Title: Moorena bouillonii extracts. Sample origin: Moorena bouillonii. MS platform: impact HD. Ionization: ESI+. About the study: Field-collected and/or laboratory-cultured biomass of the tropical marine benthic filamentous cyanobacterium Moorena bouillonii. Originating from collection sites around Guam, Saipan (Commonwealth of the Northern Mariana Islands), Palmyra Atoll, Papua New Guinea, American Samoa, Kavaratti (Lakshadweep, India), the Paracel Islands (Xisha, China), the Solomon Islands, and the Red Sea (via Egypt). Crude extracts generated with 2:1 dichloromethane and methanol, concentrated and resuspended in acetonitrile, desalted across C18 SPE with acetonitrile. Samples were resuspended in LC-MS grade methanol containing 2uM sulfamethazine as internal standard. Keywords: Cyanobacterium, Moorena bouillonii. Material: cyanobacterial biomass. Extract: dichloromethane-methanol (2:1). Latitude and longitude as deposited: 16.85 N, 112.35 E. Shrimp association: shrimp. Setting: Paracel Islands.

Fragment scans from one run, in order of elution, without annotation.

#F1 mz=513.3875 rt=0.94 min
# strong (over 40%)
170.133; 132.077
# medium (10 to 40%)
326.223; 171.136; 139.088; 86.065
# weak (up to 10%)
344.234; 327.224; 301.237; 298.225; 198.167; 133.081; 114.064

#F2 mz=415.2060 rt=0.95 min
# strong (over 40%)
119.059
# medium (10 to 40%)
135.055; 120.062
# weak (up to 10%)
107.057

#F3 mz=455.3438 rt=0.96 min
# strong (over 40%)
170.133; 132.077
# medium (10 to 40%)
268.178; 240.181; 171.136; 139.087; 86.065
# weak (up to 10%)
286.190; 133.080; 114.064

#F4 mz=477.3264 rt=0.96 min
# strong (over 40%)
477.326; 308.173; 195.081
# medium (10 to 40%)
196.084
# weak (up to 10%)
309.176

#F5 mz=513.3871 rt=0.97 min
# strong (over 40%)
170.133; 132.077
# medium (10 to 40%)
326.223; 171.136; 86.065
# weak (up to 10%)
327.224; 301.238; 298.227; 198.167; 139.088; 133.079

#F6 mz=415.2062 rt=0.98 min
# strong (over 40%)
119.059
# medium (10 to 40%)
135.055; 120.062; 107.057
# weak (up to 10%)
121.038; 117.043

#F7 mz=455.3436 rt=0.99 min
# strong (over 40%)
170.133; 132.077
# medium (10 to 40%)
268.177; 240.180; 171.136; 139.088; 86.065
# weak (up to 10%)
286.189; 133.080; 114.064; 109.073; 100.047

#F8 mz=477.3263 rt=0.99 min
# strong (over 40%)
477.326; 308.172; 195.081
# medium (10 to 40%)
196.084
# weak (up to 10%)
309.177

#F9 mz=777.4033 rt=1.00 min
# strong (over 40%)
777.403; 600.322; 586.304; 501.251; 487.234; 431.206; 310.148; 206.064; 164.085; 150.068
# medium (10 to 40%)
601.327; 588.309; 587.311; 558.310; 502.254; 488.238; 445.222; 437.187; 432.210; 409.223; 391.174; 377.157; 369.170; 338.128; 311.151; 254.118; 220.080; 210.132; 192.083; 182.135; 178.066; 165.089
# weak (up to 10%)
500.267; 183.040; 151.073; 111.054

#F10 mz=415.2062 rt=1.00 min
# strong (over 40%)
119.059
# medium (10 to 40%)
135.056; 107.058
# weak (up to 10%)
121.038; 120.063

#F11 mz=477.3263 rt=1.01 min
# strong (over 40%)
477.326; 308.172; 195.080
# medium (10 to 40%)
196.084
# weak (up to 10%)
309.176

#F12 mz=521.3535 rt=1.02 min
# strong (over 40%)
521.353; 408.266; 376.239
# medium (10 to 40%)
489.326; 409.270
# weak (up to 10%)
490.328; 471.316; 377.242

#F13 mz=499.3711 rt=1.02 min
# strong (over 40%)
467.343; 449.333; 336.244; 198.131; 132.077
# medium (10 to 40%)
468.347; 450.336; 421.336; 354.255; 337.248; 311.221; 283.227; 216.142; 199.134; 170.133; 86.065
# weak (up to 10%)
355.258; 329.234; 318.233; 312.209; 180.119; 139.088

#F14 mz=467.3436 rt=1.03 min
# strong (over 40%)
336.245; 198.131; 132.077
# medium (10 to 40%)
467.342; 450.336; 449.333; 354.256; 337.246; 283.227; 216.142; 199.134; 170.133; 86.065
# weak (up to 10%)
421.336; 355.260; 311.219; 280.175; 252.178; 180.117; 139.088

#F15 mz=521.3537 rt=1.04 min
# strong (over 40%)
521.354; 408.266; 376.239
# medium (10 to 40%)
489.327; 409.270; 377.242
# weak (up to 10%)
490.330; 358.228

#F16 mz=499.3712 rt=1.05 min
# strong (over 40%)
467.344; 449.333; 336.244; 198.131; 132.077
# medium (10 to 40%)
468.347; 450.336; 354.255; 337.247; 311.222; 283.226; 216.142; 199.134; 170.133; 86.065
# weak (up to 10%)
421.338; 355.259; 329.234; 312.208; 180.118

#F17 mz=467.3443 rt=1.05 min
# strong (over 40%)
336.243; 198.130; 132.077
# medium (10 to 40%)
467.344; 449.334; 354.254; 337.249; 283.227; 216.143; 199.135; 170.133; 86.065
# weak (up to 10%)
450.335; 421.339; 329.231; 311.222; 180.119

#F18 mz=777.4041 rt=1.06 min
# strong (over 40%)
777.402; 601.323; 600.323; 501.250; 445.220; 310.148; 220.080; 192.084; 164.085; 150.068
# medium (10 to 40%)
678.328; 602.332; 587.306; 586.307; 572.325; 521.355; 502.252; 500.269; 488.234; 487.235; 446.222; 431.206; 409.226; 392.176; 391.172; 387.224; 377.162; 369.175; 338.129; 254.119; 210.130; 206.062; 182.134; 178.065
# weak (up to 10%)
311.150; 237.090

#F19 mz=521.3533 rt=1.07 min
# strong (over 40%)
521.353; 408.266; 376.238
# medium (10 to 40%)
489.326; 409.270; 377.242
# weak (up to 10%)
490.329; 471.315; 358.227

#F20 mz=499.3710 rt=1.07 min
# strong (over 40%)
467.343; 449.332; 336.244; 198.130; 132.077
# medium (10 to 40%)
468.347; 450.336; 421.337; 354.255; 337.247; 311.222; 283.226; 216.142; 199.134; 170.133; 86.065
# weak (up to 10%)
355.259; 329.234; 312.210; 180.118

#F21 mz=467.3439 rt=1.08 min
# strong (over 40%)
336.243; 198.130; 132.077
# medium (10 to 40%)
467.344; 449.334; 354.255; 337.247; 283.226; 216.142; 199.135; 180.119; 170.133; 86.065
# weak (up to 10%)
450.335; 421.337; 355.259; 329.233; 311.220; 280.178; 252.180; 217.147; 149.073; 139.087

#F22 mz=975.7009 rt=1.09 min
# strong (over 40%)
477.326
# medium (10 to 40%)
521.355; 478.330
# weak (up to 10%)
522.358; 479.333; 308.174

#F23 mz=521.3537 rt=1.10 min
# strong (over 40%)
521.353; 408.266; 376.239
# medium (10 to 40%)
489.326; 409.270; 377.242
# weak (up to 10%)
490.330; 358.227

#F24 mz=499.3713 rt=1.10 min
# strong (over 40%)
467.343; 449.332; 336.244; 198.130; 132.077
# medium (10 to 40%)
468.347; 450.336; 354.255; 337.247; 311.222; 283.226; 216.143; 199.134; 170.133; 86.065
# weak (up to 10%)
421.335; 355.258; 329.233; 312.208; 180.119

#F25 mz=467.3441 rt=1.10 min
# strong (over 40%)
198.131; 170.133; 132.077
# medium (10 to 40%)
467.341; 449.333; 336.243; 283.226; 280.178; 252.182; 171.136; 139.088; 86.064
# weak (up to 10%)
450.336; 354.257; 337.245; 311.223; 253.185; 216.143; 180.119; 133.081; 121.074

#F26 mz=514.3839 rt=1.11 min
# strong (over 40%)
242.160; 214.163; 170.133; 132.077; 100.083
# medium (10 to 40%)
326.222; 215.165; 214.127; 186.130; 142.099; 86.065
# weak (up to 10%)
298.227; 283.226; 243.163; 228.145; 215.134; 198.167; 198.129; 171.137; 156.117; 139.087; 101.086

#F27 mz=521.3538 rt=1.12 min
# strong (over 40%)
521.354; 408.266; 376.239
# medium (10 to 40%)
489.327; 409.270; 377.242
# weak (up to 10%)
490.330; 471.316; 410.272; 358.229

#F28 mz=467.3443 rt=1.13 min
# strong (over 40%)
170.133; 132.077
# medium (10 to 40%)
280.178; 252.181; 171.136; 139.088; 86.065
# weak (up to 10%)
336.244; 298.189; 281.183; 253.184; 198.130; 121.075

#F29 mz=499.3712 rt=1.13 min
# strong (over 40%)
467.343; 336.244; 198.131; 132.077
# medium (10 to 40%)
468.348; 450.337; 449.333; 354.255; 337.247; 312.206; 311.222; 283.226; 216.142; 170.133; 86.065
# weak (up to 10%)
421.338; 355.257; 329.234; 284.213; 199.134; 180.118; 139.088; 133.079

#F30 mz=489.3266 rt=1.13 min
# strong (over 40%)
489.327; 320.173; 207.082
# medium (10 to 40%)
208.085
# weak (up to 10%)
321.176
